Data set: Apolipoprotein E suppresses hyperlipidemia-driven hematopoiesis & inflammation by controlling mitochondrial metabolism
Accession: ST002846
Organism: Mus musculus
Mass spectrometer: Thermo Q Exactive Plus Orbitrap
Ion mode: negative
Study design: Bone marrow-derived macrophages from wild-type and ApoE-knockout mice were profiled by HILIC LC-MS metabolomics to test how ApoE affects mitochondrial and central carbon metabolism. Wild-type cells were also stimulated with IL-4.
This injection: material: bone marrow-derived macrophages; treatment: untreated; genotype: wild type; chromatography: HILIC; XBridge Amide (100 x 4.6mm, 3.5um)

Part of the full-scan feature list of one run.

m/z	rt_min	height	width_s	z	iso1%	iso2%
163.0405	7.80	8.7e4	14	-	-	-
145.0145	7.80	7.8e4	10	-	-	-
187.0979	7.83	1.1e6	18	-	-	-
203.0930	7.83	9.6e5	7	-	-	-
235.0454	7.83	9.5e5	7	-	-	-
257.1399	7.83	9.5e5	7	-	-	-
157.0509	7.83	9.4e5	17	-	-	-
276.9783	7.83	9.2e5	7	1	20	38
189.0772	7.83	9.1e5	8	-	-	-
270.9757	7.83	9.0e5	7	-	-	-
187.0612	7.83	8.5e5	8	-	-	-
158.0826	7.83	8.2e5	20	1	13	-
251.1059	7.83	8.0e5	7	-	-	-
129.0923	7.83	7.4e5	5	-	-	-
159.0302	7.83	7.3e5	8	-	-	-
177.0773	7.83	7.2e5	8	-	-	-
288.9863	7.83	7.2e5	7	-	-	-
250.9819	7.83	7.1e5	7	-	-	-
137.9868	7.83	6.6e5	7	-	-	-
209.9345	7.83	6.5e5	7	-	-	-
259.1190	7.83	6.4e5	8	-	-	-
229.1085	7.83	6.1e5	7	-	-	-
211.0091	7.83	6.0e5	5	-	-	-
229.0487	7.83	5.9e5	8	-	-	-
235.0615	7.83	5.9e5	5	-	-	-
271.1554	7.83	5.8e5	7	-	-	-
245.1033	7.83	5.7e5	8	-	-	-
161.0823	7.83	5.5e5	8	-	-	-
217.0720	7.83	5.4e5	8	-	-	-
273.1346	7.83	5.3e5	8	-	-	-
146.8670	7.83	4.8e5	13	-	-	-
192.9984	7.83	4.6e5	5	-	-	-
145.0872	7.83	4.6e5	20	-	-	-
243.1241	7.83	4.4e5	7	-	-	-
191.0928	7.83	4.3e5	8	-	-	-
211.0978	7.83	4.2e5	8	-	-	-
171.0666	7.83	4.0e5	18	-	-	-
221.0459	7.83	3.9e5	7	-	-	-
205.0721	7.83	3.5e5	7	-	-	-
168.8325	7.83	3.5e5	8	-	-	-
158.9394	7.83	3.4e5	7	-	-	-
219.0878	7.83	3.3e5	7	-	-	-
159.9473	7.83	3.2e5	7	-	-	-
217.1085	7.83	3.2e5	7	-	-	-
185.0227	7.83	3.0e5	22	-	-	-
188.0568	7.83	3.0e5	7	-	-	-
252.9790	7.83	2.9e5	27	-	-	-
259.1553	7.83	2.9e5	7	-	-	-
175.0979	7.83	2.9e5	7	-	-	-
205.1083	7.83	2.8e5	20	-	-	-
229.0722	7.83	2.7e5	5	-	-	-
202.0724	7.83	2.7e5	10	-	-	-
166.0643	7.83	2.6e5	8	-	-	-
241.1086	7.83	2.5e5	7	-	-	-
271.1189	7.83	2.4e5	10	-	-	-
225.0440	7.83	2.3e5	13	-	-	-
275.9820	7.83	2.3e5	7	-	-	-
231.1240	7.83	2.2e5	8	-	-	-
115.0038	7.83	2.2e5	17	-	-	-
213.1137	7.83	2.2e5	8	-	-	-
186.0775	7.83	2.1e5	8	-	-	-
245.1397	7.83	2.1e5	8	-	-	-
227.0927	7.83	2.0e5	12	-	-	-
101.0608	7.83	2.0e5	8	-	-	-
145.0621	7.83	2.0e5	20	-	-	-
227.1292	7.83	2.0e5	8	-	-	-
231.0458	7.83	1.7e5	10	-	-	-
287.1141	7.83	1.7e5	12	-	-	-
303.1456	7.83	1.7e5	17	-	-	-
61.9893	7.83	1.6e5	12	-	-	-
212.9286	7.83	1.6e5	7	-	-	-
131.9571	7.83	1.6e5	37	-	-	-
138.8604	7.83	1.5e5	32	-	-	-
99.9258	7.83	1.5e5	7	-	-	-
148.8640	7.83	1.4e5	13	-	-	-
189.1136	7.83	1.3e5	22	-	-	-
235.0734	7.83	1.3e5	7	-	-	-
229.1349	7.83	1.3e5	12	-	-	-
150.8869	7.83	1.3e5	15	-	-	-
99.0087	7.83	1.2e5	27	-	-	-
85.0048	7.83	1.2e5	37	-	-	-
134.8840	7.83	1.1e5	8	-	-	-
192.0669	7.83	1.1e5	32	-	-	-
98.9840	7.83	1.0e5	13	-	-	-
112.9995	7.83	7.6e4	64	-	-	-
201.0772	7.86	1.1e6	10	-	-	-
115.0766	7.86	1.0e6	7	-	-	-
142.0512	7.86	9.4e5	42	-	-	-
166.8357	7.86	8.4e5	8	-	-	-
177.0407	7.86	6.9e5	13	-	-	-
321.0814	7.86	6.6e5	7	-	-	-
231.0876	7.86	6.5e5	7	-	-	-
351.1028	7.86	6.4e5	13	1	18	-
257.1033	7.86	4.7e5	8	-	-	-
149.0457	7.86	4.6e5	8	-	-	-
185.0459	7.86	4.5e5	8	-	-	-
387.0794	7.86	4.5e5	13	-	-	-
96.9221	7.86	4.4e5	13	-	-	-
203.0565	7.86	4.2e5	7	-	-	-
201.0579	7.86	4.1e5	8	-	-	-
131.0716	7.86	4.1e5	57	-	-	-
222.0118	7.86	3.9e5	5	-	-	-
99.0451	7.86	3.7e5	8	-	-	-
112.8961	7.86	3.6e5	17	-	-	-
114.0246	7.86	3.0e5	10	-	-	-
243.0626	7.86	2.9e5	12	-	-	-
211.0286	7.86	2.7e5	20	-	-	-
213.0770	7.86	2.4e5	7	-	-	-
127.0403	7.86	2.3e5	20	-	-	-
156.0436	7.86	2.1e5	7	-	-	-
141.0560	7.86	2.0e5	8	-	-	-
224.0105	7.86	2.0e5	8	-	-	-
389.0768	7.86	2.0e5	7	-	-	-
119.9471	7.86	1.9e5	10	-	-	-
252.8813	7.86	1.9e5	7	-	-	-
157.0622	7.86	1.7e5	15	-	-	-
194.0593	7.86	1.6e5	8	-	-	-
215.0567	7.86	1.6e5	13	-	-	-
233.0670	7.86	1.4e5	13	-	-	-
267.0546	7.86	1.4e5	13	-	-	-
261.0982	7.86	1.4e5	17	-	-	-
209.0589	7.86	1.3e5	10	-	-	-
197.0225	7.86	1.3e5	25	-	-	-
371.1055	7.86	1.2e5	27	-	-	-
184.8320	7.86	1.2e5	17	-	-	-
315.1457	7.86	1.2e5	17	-	-	-
188.9515	7.86	1.1e5	24	-	-	-
273.0981	7.86	1.1e5	20	-	-	-
129.0327	7.86	1.1e5	12	-	-	-
166.0279	7.86	1.0e5	8	-	-	-
211.0744	7.86	9.6e4	7	-	-	-
127.9814	7.86	9.5e4	20	-	-	-
291.2101	7.86	8.6e4	15	-	-	-
117.0388	7.86	7.8e4	44	-	-	-
235.0825	7.86	7.8e4	18	-	-	-
194.9061	7.88	8.8e5	30	-	-	-
89.0559	7.88	8.5e5	10	-	-	-
88.9380	7.88	8.1e5	10	-	-	-
152.9368	7.88	4.9e5	18	-	-	-
89.0147	7.88	4.7e5	7	-	-	-
159.8454	7.88	2.0e5	20	-	-	-
195.9061	7.88	1.8e5	27	-	-	-
237.0034	7.88	1.7e5	8	-	-	-
172.0983	7.88	1.7e5	37	-	-	-
220.9713	7.88	1.3e5	27	-	-	-
160.9357	7.88	1.3e5	37	-	-	-
152.8839	7.88	1.2e5	18	-	-	-
156.9311	7.88	1.2e5	12	-	-	-
135.9211	7.88	9.9e4	10	-	-	-
86.0253	7.88	7.7e4	42	-	-	-
171.0276	7.91	6.8e5	8	-	-	-
243.9683	7.91	6.5e5	10	-	-	-
137.8920	7.91	6.3e5	30	-	-	-
162.9573	7.91	6.1e5	7	-	-	-
168.9145	7.91	5.7e5	15	-	-	-
148.9803	7.91	3.9e5	7	-	-	-
187.0018	7.91	3.6e5	8	-	-	-
165.0111	7.91	3.2e5	8	-	-	-
179.0565	7.91	2.9e5	7	-	-	-
222.9694	7.91	2.5e5	13	-	-	-
89.4167	7.91	2.3e5	8	-	-	-
164.9545	7.91	2.3e5	8	-	-	-
247.0138	7.91	2.3e5	8	-	-	-
206.9920	7.91	2.2e5	8	-	-	-
182.9476	7.91	2.0e5	8	-	-	-
198.9250	7.91	1.8e5	7	-	-	-
134.9001	7.91	1.4e5	20	-	-	-
127.0150	7.91	1.4e5	72	-	-	-
128.0101	7.91	1.4e5	66	-	-	-
132.9004	7.94	9.4e5	29	-	-	-
89.0019	7.94	5.8e5	13	-	-	-
216.0880	7.94	4.6e5	12	-	-	-
165.0254	7.94	4.4e5	10	-	-	-
173.1185	7.94	4.1e5	66	-	-	-
170.9115	7.94	3.9e5	17	-	-	-
89.0477	7.94	3.5e5	22	-	-	-
154.9340	7.94	3.4e5	17	-	-	-
193.8158	7.94	2.9e5	15	-	-	-
147.0302	7.94	2.9e5	15	-	-	-
157.0872	7.94	2.8e5	57	-	-	-
89.0159	7.94	2.7e5	8	-	-	-
199.0979	7.94	2.4e5	17	-	-	-
156.0669	7.94	2.1e5	36	-	-	-
231.0362	7.94	2.0e5	8	-	-	-
138.8903	7.94	1.9e5	22	-	-	-
87.0454	7.94	1.7e5	15	-	-	-
125.9001	7.94	1.6e5	8	-	-	-
185.1186	7.94	1.5e5	59	-	-	-
182.8348	7.94	1.4e5	12	-	-	-
225.0538	7.94	1.2e5	20	-	-	-
187.1342	7.94	1.1e5	77	-	-	-
128.0719	7.94	1.1e5	36	-	-	-
199.1342	7.94	9.4e4	17	-	-	-
192.9588	7.97	1.1e6	20	-	-	-
92.0347	7.97	9.5e5	61	-	-	-
201.8023	7.97	6.2e5	17	-	-	-
82.9723	7.97	6.0e5	10	-	-	-
117.0559	7.97	4.4e5	44	-	-	-
243.0277	7.97	4.3e5	54	-	-	-
129.0196	7.97	4.3e5	18	-	-	-
165.2404	7.97	3.7e5	7	-	-	-
194.9559	7.97	3.7e5	20	-	-	-
220.8901	7.97	3.1e5	7	-	-	-
218.8931	7.97	3.0e5	8	-	-	-
252.0649	7.97	2.8e5	8	-	-	-
161.8425	7.97	2.7e5	22	-	-	-
154.8690	7.97	2.6e5	19	-	-	-
178.9786	7.97	2.5e5	20	-	-	-
77.0400	7.97	2.3e5	7	-	-	-
98.0247	7.97	2.2e5	67	-	-	-
159.1028	7.97	2.1e5	56	-	-	-
151.8744	7.97	2.0e5	15	-	-	-
164.7976	7.97	1.7e5	8	-	-	-
158.8471	7.97	1.7e5	12	-	-	-
102.9569	7.97	1.7e5	12	-	-	-
169.0275	7.97	1.5e5	7	-	-	-
226.0110	7.97	1.5e5	8	-	-	-
343.0900	7.97	1.3e5	12	-	-	-
228.0646	7.97	1.1e5	15	-	-	-
138.0199	7.97	9.1e4	24	-	-	-
134.8359	7.97	8.1e4	17	-	-	-
295.0858	7.97	6.8e4	15	-	-	-
213.1499	7.97	6.3e4	47	-	-	-
127.0015	8.00	7.9e5	14	-	-	-
146.0461	8.00	6.0e5	19	-	-	-
176.9814	8.00	5.5e5	19	-	-	-
170.8336	8.00	4.9e5	19	-	-	-
105.0194	8.00	4.8e5	29	-	-	-
150.0233	8.00	3.2e5	7	-	-	-
172.8304	8.00	3.1e5	17	-	-	-
157.8629	8.00	2.6e5	17	-	-	-
156.8661	8.00	1.9e5	17	-	-	-
255.1241	8.00	1.8e5	14	-	-	-
202.9877	8.00	1.5e5	8	-	-	-
170.0462	8.00	1.4e5	34	-	-	-
114.0198	8.00	1.2e5	10	-	-	-
130.0592	8.00	1.1e5	41	-	-	-
140.9864	8.00	1.1e5	12	-	-	-
271.0826	8.00	1.1e5	20	-	-	-
162.0233	8.00	1.0e5	8	-	-	-
273.1710	8.00	9.6e4	12	-	-	-
239.0694	8.00	9.5e4	7	-	-	-
289.1296	8.00	8.9e4	22	-	-	-
174.0774	8.00	8.6e4	20	-	-	-
91.0314	8.00	8.1e4	22	-	-	-
176.8436	8.00	7.8e4	35	-	-	-
115.0402	8.02	1.0e6	80	-	-	-
172.0619	8.02	5.7e5	10	-	-	-
174.8398	8.02	3.8e5	10	-	-	-
168.8365	8.02	3.5e5	17	-	-	-
145.0145	8.02	3.3e5	14	-	-	-
156.0305	8.02	2.5e5	8	-	-	-
188.9819	8.02	2.4e5	12	-	-	-
182.0461	8.02	1.7e5	10	-	-	-
174.0041	8.02	1.7e5	32	-	-	-
126.0562	8.02	1.5e5	29	-	-	-
243.0460	8.02	1.4e5	50	-	-	-
187.0722	8.02	1.3e5	18	-	-	-
187.0201	8.02	1.2e5	20	-	-	-
176.8370	8.02	1.1e5	10	-	-	-
249.0408	8.02	8.2e4	19	-	-	-
269.1032	8.02	8.1e4	25	-	-	-
188.0932	8.02	7.2e4	14	-	-	-
260.0723	8.05	4.1e5	12	-	-	-
188.0568	8.05	2.8e5	12	-	-	-
169.8345	8.05	2.6e5	20	-	-	-
281.0015	8.05	2.0e5	46	-	-	-
271.0412	8.05	1.9e5	30	-	-	-
122.0250	8.05	1.8e5	75	-	-	-
171.8318	8.05	1.5e5	12	-	-	-
398.1052	8.05	1.4e5	29	-	-	-
158.0461	8.05	1.2e5	24	-	-	-
183.0666	8.05	8.8e4	19	-	-	-
280.0080	8.05	8.6e4	20	-	-	-
273.0384	8.05	7.9e4	22	-	-	-
144.0668	8.08	1.1e6	14	-	-	-
163.0615	8.08	2.8e5	15	-	-	-
151.0614	8.08	2.7e5	15	-	-	-
236.9531	8.08	2.3e5	24	-	-	-
277.0331	8.08	1.6e5	50	-	-	-
192.9675	8.08	1.6e5	54	-	-	-
259.0412	8.08	1.3e5	30	-	-	-
114.9362	8.08	1.3e5	10	-	-	-
224.0334	8.08	1.3e5	12	-	-	-
278.9119	8.08	8.2e4	12	-	-	-
329.0648	8.08	7.5e4	12	-	-	-
113.0610	8.08	7.1e4	14	-	-	-
186.0178	8.08	7.0e4	8	-	-	-
219.0082	8.08	7.0e4	17	-	-	-
313.0520	8.08	6.7e4	36	-	-	-
120.0385	8.11	6.5e5	75	-	-	-
275.0362	8.11	4.2e5	27	-	-	-
112.9226	8.11	3.1e5	82	-	-	-
143.0716	8.11	3.0e5	79	-	-	-
190.9706	8.11	2.0e5	56	-	-	-
184.0206	8.11	1.7e5	14	-	-	-
213.0174	8.11	1.6e5	37	-	-	-
327.0679	8.11	1.6e5	17	-	-	-
196.0730	8.11	1.5e5	10	-	-	-
218.0066	8.11	1.4e5	52	-	-	-
300.0680	8.11	1.4e5	24	-	-	-
213.8801	8.11	1.3e5	14	-	-	-
206.0027	8.11	1.2e5	10	-	-	-
276.9151	8.11	1.2e5	10	-	-	-
230.0473	8.11	1.1e5	8	-	-	-
141.0224	8.11	1.1e5	8	-	-	-
246.0209	8.11	9.9e4	8	-	-	-
88.6351	8.11	9.8e4	17	-	-	-
159.9395	8.11	9.5e4	25	-	-	-
114.9205	8.11	9.3e4	14	-	-	-
258.1431	8.11	6.3e4	7	-	-	-
178.8434	8.11	5.5e4	29	-	-	-
133.9500	8.11	5.3e4	22	-	-	-
158.9102	8.14	5.0e5	72	-	-	-
171.1030	8.14	4.0e5	89	-	-	-
98.9668	8.14	2.6e5	30	-	-	-
299.8666	8.14	2.0e5	20	-	-	-
297.8695	8.14	1.8e5	22	-	-	-
288.9094	8.14	1.5e5	20	-	-	-
273.0568	8.14	1.3e5	29	-	-	-
110.0249	8.14	1.2e5	66	-	-	-
221.9765	8.14	1.1e5	8	-	-	-
328.0632	8.14	7.5e4	15	-	-	-
258.8193	8.14	6.9e4	14	-	-	-
143.0545	8.14	4.9e4	20	-	-	-
257.8195	8.17	1.1e6	24	-	-	-
137.0359	8.17	4.8e5	20	-	-	-
134.0475	8.17	2.0e5	84	-	-	-
261.8926	8.17	1.2e5	24	-	-	-
120.0352	8.17	1.1e5	50	-	-	-
263.8896	8.17	8.4e4	14	-	-	-
152.9961	8.17	8.4e4	17	-	-	-
117.9288	8.17	7.5e4	39	-	-	-
130.0924	8.17	6.4e4	10	-	-	-
127.0515	8.17	6.4e4	65	-	-	-
301.8635	8.17	6.3e4	15	-	-	-
173.0123	8.17	5.2e4	8	-	-	-
176.0648	8.17	5.2e4	14	-	-	-
130.0398	8.17	5.1e4	8	-	-	-
104.0435	8.17	4.9e4	9	-	-	-
159.0859	8.17	4.4e4	12	-	-	-
116.9287	8.19	6.7e5	49	-	-	-
158.9393	8.19	4.8e5	42	-	-	-
259.8164	8.19	3.6e5	25	-	-	-
110.9855	8.19	3.3e5	8	-	-	-
88.9934	8.19	1.6e5	24	-	-	-
148.9415	8.19	1.4e5	10	-	-	-
114.9208	8.19	1.1e5	22	-	-	-
251.1059	8.19	8.3e4	17	-	-	-
116.0435	8.19	7.6e4	20	-	-	-
127.0767	8.19	7.5e4	34	-	-	-
134.8906	8.19	7.5e4	9	-	-	-
253.8271	8.19	7.5e4	15	-	-	-
256.8223	8.19	7.3e4	15	-	-	-
219.8457	8.19	7.2e4	22	-	-	-
221.0821	8.19	7.1e4	12	-	-	-
367.8933	8.19	6.8e4	15	-	-	-
163.0246	8.19	6.7e4	12	-	-	-
156.9126	8.22	1.0e6	79	-	-	-
159.0108	8.22	1.0e6	7	-	-	-
193.0509	8.22	7.6e5	7	-	-	-
181.0146	8.22	7.1e5	7	-	-	-
149.0610	8.22	5.1e5	8	-	-	-
164.0720	8.22	4.1e5	85	-	-	-
125.9003	8.22	3.1e5	24	-	-	-
173.0265	8.22	2.7e5	7	-	-	-
132.9676	8.22	2.2e5	7	-	-	-
137.0246	8.22	2.1e5	52	-	-	-
157.0118	8.22	1.8e5	8	-	-	-
72.9933	8.22	1.5e5	59	-	-	-
176.0931	8.22	1.2e5	14	-	-	-
134.9759	8.22	1.2e5	12	-	-	-
112.9827	8.22	1.1e5	10	-	-	-
118.0300	8.22	8.4e4	67	-	-	-
152.0487	8.22	8.2e4	8	-	-	-
142.0413	8.22	8.0e4	35	-	-	-
134.9646	8.22	6.2e4	22	-	-	-
126.9052	8.25	4.9e5	44	-	-	-
175.0251	8.25	4.3e5	8	-	-	-
160.9116	8.25	1.2e5	62	-	-	-
87.0454	8.25	1.0e5	7	-	-	-
230.0308	8.25	7.2e4	15	-	-	-
198.9758	8.25	5.6e4	19	-	-	-
235.0614	8.25	4.8e4	10	-	-	-
96.9698	8.28	8.0e5	29	-	-	-
135.9712	8.28	3.2e5	47	-	-	-
114.9365	8.28	1.6e5	39	-	-	-
214.9495	8.28	1.2e5	12	-	-	-
100.0040	8.28	9.1e4	41	-	-	-
116.9346	8.28	7.9e4	25	-	-	-
181.0354	8.28	6.9e4	9	-	-	-
154.9952	8.28	5.3e4	10	-	-	-
133.0524	8.31	2.3e5	45	-	-	-
88.0125	8.31	5.6e4	40	-	-	-
215.3617	8.34	2.4e5	7	-	-	-
214.7071	8.34	1.7e5	7	-	-	-
88.9380	8.34	1.3e5	12	-	-	-
141.1916	8.34	9.3e4	12	-	-	-
121.0315	8.36	3.0e5	40	-	-	-
215.0470	8.36	1.7e5	20	-	-	-
